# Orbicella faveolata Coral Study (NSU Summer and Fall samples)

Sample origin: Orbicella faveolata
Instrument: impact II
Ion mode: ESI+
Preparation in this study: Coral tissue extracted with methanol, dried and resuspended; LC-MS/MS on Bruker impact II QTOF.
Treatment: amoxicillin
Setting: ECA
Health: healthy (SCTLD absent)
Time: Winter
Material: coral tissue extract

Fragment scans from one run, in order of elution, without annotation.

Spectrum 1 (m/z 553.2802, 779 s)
380.317/155|381.319/46|421.238/69|465.228/60|494.270/63|553.279/1000

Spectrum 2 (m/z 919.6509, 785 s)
104.107/476|105.110/25|184.073/37|482.360/1000|483.364/237|484.368/32

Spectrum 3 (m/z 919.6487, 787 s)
104.107/439|105.111/29|184.073/40|482.361/1000|483.364/245|484.367/36

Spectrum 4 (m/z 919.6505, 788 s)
104.107/426|105.111/22|184.073/31|482.360/1000|483.364/229|484.368/29

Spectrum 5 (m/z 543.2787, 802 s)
147.015/1000|148.018/47|165.025/313|244.993/56|543.277/336

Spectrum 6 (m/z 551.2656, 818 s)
367.321/46|421.238/30|447.217/41|463.215/48|493.260/52|521.253/177|522.254/54|523.269/75|533.255/30|551.263/1000

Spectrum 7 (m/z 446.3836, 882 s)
84.081/638|85.084/35|102.055/416|130.086/438|446.383/1000

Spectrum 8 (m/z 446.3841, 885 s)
84.081/746|85.084/34|102.055/380|130.086/465|446.383/1000

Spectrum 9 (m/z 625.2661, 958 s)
184.073/59|451.212/84|465.230/69|466.236/93|493.259/60|538.259/104|565.245/91|566.246/62|623.031/124|625.264/1000

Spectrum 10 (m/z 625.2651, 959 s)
184.073/61|451.214/89|465.230/73|466.236/101|493.261/72|521.254/79|538.259/163|565.244/83|623.030/130|625.264/1000

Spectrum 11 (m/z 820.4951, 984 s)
137.059/162|184.073/1000|231.174/63|249.185/123|277.179/523|278.182/81|617.474/82|802.484/106|818.599/97|820.496/238

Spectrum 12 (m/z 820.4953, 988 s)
137.060/230|184.073/1000|231.174/107|249.185/160|277.180/754|278.183/132|341.306/89|617.476/104|802.486/108|820.496/321

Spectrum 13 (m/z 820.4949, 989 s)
137.060/255|184.073/1000|231.173/122|249.185/203|277.180/927|278.183/158|341.305/117|617.477/127|802.485/151|820.496/417

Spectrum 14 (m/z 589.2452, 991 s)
485.234/93|529.224/134|530.229/122|531.237/47|533.253/56|589.243/1000

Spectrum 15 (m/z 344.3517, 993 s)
74.060/281|344.351/1000

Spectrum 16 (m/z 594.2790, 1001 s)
447.217/60|460.225/118|461.233/124|492.251/37|505.222/95|533.254/552|534.258/200|535.262/40|564.239/39|594.277/1000

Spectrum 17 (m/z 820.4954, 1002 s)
137.059/143|184.073/1000|249.185/76|277.180/380|278.182/72|411.326/80|617.476/50|802.483/62|818.600/62|820.495/167

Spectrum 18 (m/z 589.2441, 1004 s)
471.218/30|472.224/23|485.232/97|486.235/41|529.224/149|530.229/120|531.235/32|589.243/1000

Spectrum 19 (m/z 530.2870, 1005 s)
262.252/79|389.269/175|471.256/61|486.205/44|487.248/71|500.221/201|501.226/81|505.260/107|515.244/1000|516.248/233

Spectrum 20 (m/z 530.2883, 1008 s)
262.252/71|389.268/126|437.316/50|471.256/58|487.250/100|500.220/202|501.228/97|505.262/117|515.244/1000|516.248/215

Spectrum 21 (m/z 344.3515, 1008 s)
74.060/282|344.351/1000

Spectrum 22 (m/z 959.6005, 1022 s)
533.254/170|534.257/63|535.269/1000|536.272/355|537.277/53

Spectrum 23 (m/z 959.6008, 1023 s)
533.255/156|534.258/61|535.270/1000|536.274/350|537.277/52

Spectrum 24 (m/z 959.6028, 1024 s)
533.254/165|534.257/62|535.270/1000|536.273/356|537.277/51

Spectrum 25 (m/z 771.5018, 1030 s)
119.086/49|133.102/47|161.132/60|184.073/1000|185.076/62|241.196/49|259.204/68|333.241/204|344.351/56|609.451/52

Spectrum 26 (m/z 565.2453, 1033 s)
119.086/68|147.080/53|184.073/63|420.230/68|452.219/60|503.244/167|521.255/95|534.260/98|537.248/66|565.244/1000

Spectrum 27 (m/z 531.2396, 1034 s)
389.268/121|434.245/112|435.255/307|447.218/303|500.219/190|505.260/128|506.229/126|507.274/455|515.243/1000|531.237/471

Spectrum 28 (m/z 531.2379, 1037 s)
389.267/265|433.201/186|434.246/172|435.253/495|447.218/483|500.219/174|506.229/186|507.275/688|515.244/1000|531.238/696

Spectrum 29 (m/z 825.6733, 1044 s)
175.112/61|184.073/933|185.076/67|191.107/387|395.331/210|396.334/56|413.341/1000|414.345/270|822.634/45|823.639/59

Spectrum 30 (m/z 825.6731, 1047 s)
175.112/38|184.073/1000|185.076/77|191.107/250|395.331/143|396.334/41|413.341/670|414.345/191|822.634/58|823.635/52

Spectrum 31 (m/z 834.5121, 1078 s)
137.059/239|184.073/425|231.174/101|249.185/185|277.180/1000|278.183/180|617.477/119|649.501/107|802.484/121|834.511/450

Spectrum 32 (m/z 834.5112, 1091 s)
137.059/230|184.073/407|231.174/94|249.185/184|277.179/1000|278.183/158|617.476/107|649.503/110|802.483/103|834.511/417

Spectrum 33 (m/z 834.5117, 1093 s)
137.060/214|184.073/491|231.174/107|249.185/190|277.179/1000|278.183/172|617.477/131|649.503/108|802.485/104|834.510/408

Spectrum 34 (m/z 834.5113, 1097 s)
137.060/247|184.073/882|231.174/120|249.184/185|277.179/1000|278.184/163|617.475/148|649.501/111|802.486/106|834.510/479

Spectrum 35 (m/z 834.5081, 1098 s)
137.060/198|184.073/893|231.174/108|249.184/177|277.180/1000|278.183/177|617.476/119|649.503/109|802.484/107|834.511/455

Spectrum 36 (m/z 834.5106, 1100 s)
137.060/240|184.073/896|231.174/111|249.185/215|277.180/1000|278.183/163|617.477/136|649.501/114|802.484/106|834.510/407

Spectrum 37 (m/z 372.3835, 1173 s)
74.060/205|372.383/1000

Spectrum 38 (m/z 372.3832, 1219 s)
74.060/201|372.383/1000

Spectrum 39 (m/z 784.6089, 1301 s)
151.075/71|184.073/1000|185.075/45|191.106/41|236.149/111|498.379/79|522.379/84|766.571/61|784.605/443

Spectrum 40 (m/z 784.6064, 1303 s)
86.097/32|151.075/79|184.073/1000|185.077/38|191.107/38|236.149/131|498.378/86|522.379/55|784.605/517

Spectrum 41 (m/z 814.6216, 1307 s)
104.108/39|184.073/135|811.624/55|814.617/1000

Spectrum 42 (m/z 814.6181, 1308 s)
104.108/34|184.074/152|814.617/1000

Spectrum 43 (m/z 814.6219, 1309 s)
104.108/27|184.073/118|811.626/38|812.616/37|814.618/1000

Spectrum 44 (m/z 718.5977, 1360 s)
144.102/55|162.112/44|460.400/1000|461.403/252|462.406/30|718.597/677

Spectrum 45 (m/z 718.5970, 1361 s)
144.102/50|162.113/45|460.400/1000|461.404/275|462.407/31|718.598/686

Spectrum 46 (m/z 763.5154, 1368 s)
101.071/1000|102.074/39|104.107/47|184.073/24|236.149/117|474.379/37|475.384/24|760.608/159|761.219/22|761.611/170

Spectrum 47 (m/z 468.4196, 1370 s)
81.070/40|83.086/73|97.101/103|468.419/1000

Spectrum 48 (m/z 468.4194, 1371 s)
81.070/60|83.086/79|97.102/103|468.419/1000

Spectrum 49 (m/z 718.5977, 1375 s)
144.102/73|162.112/56|460.398/1000|461.401/269|462.404/32|718.594/773

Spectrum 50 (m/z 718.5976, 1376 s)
144.102/79|162.112/59|460.399/1000|461.403/266|462.406/36|718.596/872

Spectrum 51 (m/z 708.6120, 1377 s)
81.070/48|83.086/53|85.029/982|95.086/70|97.101/51|109.101/39|144.102/133|236.149/68|706.595/151|708.610/1000

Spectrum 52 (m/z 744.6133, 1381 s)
73.047/34|86.096/33|144.102/59|162.112/66|184.073/978|299.061/37|458.384/102|460.400/582|461.404/173|744.612/1000

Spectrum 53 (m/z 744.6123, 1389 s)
144.102/46|162.112/43|184.073/90|460.399/1000|461.403/258|462.406/34|744.612/624

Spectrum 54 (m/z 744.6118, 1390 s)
144.102/47|162.112/42|184.073/64|460.399/1000|461.403/260|462.406/31|744.612/639

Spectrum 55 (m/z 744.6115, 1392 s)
144.102/41|162.113/41|184.073/50|460.400/1000|461.403/269|462.407/35|744.613/615

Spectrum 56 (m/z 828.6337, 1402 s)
104.107/764|105.111/35|132.101/263|178.107/51|184.073/260|828.633/1000

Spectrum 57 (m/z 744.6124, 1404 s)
144.102/41|162.113/39|184.073/44|460.400/1000|461.403/271|462.406/37|744.613/655

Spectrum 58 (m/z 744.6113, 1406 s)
144.102/43|162.112/37|184.073/49|460.400/1000|461.403/262|462.406/32|744.613/668

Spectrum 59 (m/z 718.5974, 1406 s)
144.102/72|162.112/71|460.400/864|461.403/238|462.407/33|718.597/1000

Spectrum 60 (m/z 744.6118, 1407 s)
144.101/40|162.112/41|184.073/53|460.399/1000|461.402/286|462.405/35|744.611/620

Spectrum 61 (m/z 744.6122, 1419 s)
86.097/21|144.102/59|162.112/49|184.073/624|460.400/1000|461.403/252|462.407/33|744.612/698

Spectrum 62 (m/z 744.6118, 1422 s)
86.097/28|124.999/26|144.101/48|162.112/35|184.073/1000|185.077/23|460.400/759|461.403/192|462.406/28|744.612/674

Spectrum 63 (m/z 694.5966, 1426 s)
85.029/56|144.101/55|162.114/58|184.074/55|460.400/667|461.403/151|694.596/1000

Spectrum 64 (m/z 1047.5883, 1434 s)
252.063/731|262.252/178|270.074/559|280.264/115|500.482/327|501.486/119|518.494/610|519.498/226|530.104/132|1047.588/1000

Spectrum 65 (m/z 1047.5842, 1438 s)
252.064/838|262.253/195|270.074/555|280.263/83|500.483/312|501.486/90|518.493/583|519.498/218|530.104/119|1047.588/1000

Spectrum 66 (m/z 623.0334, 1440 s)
331.954/334|351.959/195|393.972/329|413.976/212|455.986/210|475.996/249|477.992/352|540.006/684|558.018/206|623.031/1000

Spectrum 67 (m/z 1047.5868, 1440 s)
126.032/74|252.063/720|262.252/180|270.073/526|280.262/109|500.483/280|501.485/122|518.492/625|519.495/232|1047.586/1000

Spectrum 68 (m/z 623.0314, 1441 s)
331.955/184|351.960/166|393.972/437|413.978/266|455.989/251|475.994/285|477.990/316|540.006/626|558.015/228|623.031/1000

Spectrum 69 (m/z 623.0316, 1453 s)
331.954/244|351.960/240|393.970/316|413.979/261|455.988/267|475.994/316|477.990/400|540.006/756|558.016/237|623.031/1000

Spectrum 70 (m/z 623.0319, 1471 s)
331.954/319|393.972/424|413.977/230|415.974/240|455.986/262|475.993/373|477.990/460|540.007/740|558.017/231|623.031/1000

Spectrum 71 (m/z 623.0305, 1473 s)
331.954/239|393.971/365|413.977/247|415.972/197|455.988/296|475.994/227|477.990/417|540.007/679|558.016/290|623.031/1000

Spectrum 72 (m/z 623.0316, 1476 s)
331.955/279|393.971/396|413.977/265|415.974/195|455.988/270|475.993/267|477.988/374|540.006/736|558.018/277|623.031/1000

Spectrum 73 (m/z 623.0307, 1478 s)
331.954/229|393.971/319|413.978/210|415.971/202|455.988/257|475.993/297|477.990/441|540.007/755|558.017/283|623.031/1000

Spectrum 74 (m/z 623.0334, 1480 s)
331.954/292|393.970/430|413.978/179|415.973/209|455.988/251|475.993/311|477.989/392|540.007/846|558.018/260|623.030/1000

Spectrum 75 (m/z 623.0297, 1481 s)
331.952/283|393.970/412|413.977/285|415.974/236|455.987/285|475.995/292|477.990/431|540.007/749|558.018/328|623.032/1000

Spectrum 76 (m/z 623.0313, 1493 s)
331.956/227|351.961/245|393.970/337|413.977/206|455.987/249|475.994/313|477.991/372|540.007/746|558.017/300|623.032/1000

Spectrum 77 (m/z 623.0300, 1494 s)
289.943/177|331.954/219|393.971/333|413.978/184|455.988/284|475.994/288|477.990/386|540.007/665|558.019/260|623.031/1000

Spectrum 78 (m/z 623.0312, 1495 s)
331.955/233|393.971/363|413.977/259|415.973/216|455.990/195|475.995/323|477.990/452|540.007/721|558.017/227|623.031/1000

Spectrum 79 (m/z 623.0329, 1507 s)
289.945/295|331.957/275|351.960/264|393.970/430|455.990/318|475.992/238|477.990/318|540.007/769|558.013/284|623.032/1000

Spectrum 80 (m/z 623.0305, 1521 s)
331.952/175|393.971/356|475.994/219|477.990/327|540.007/716|623.030/1000

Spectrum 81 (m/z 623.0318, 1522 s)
331.953/244|393.970/317|455.986/248|477.991/429|540.006/691|623.032/1000

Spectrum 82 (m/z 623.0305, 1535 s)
393.969/438|477.987/473|540.006/823|558.017/338|623.032/1000
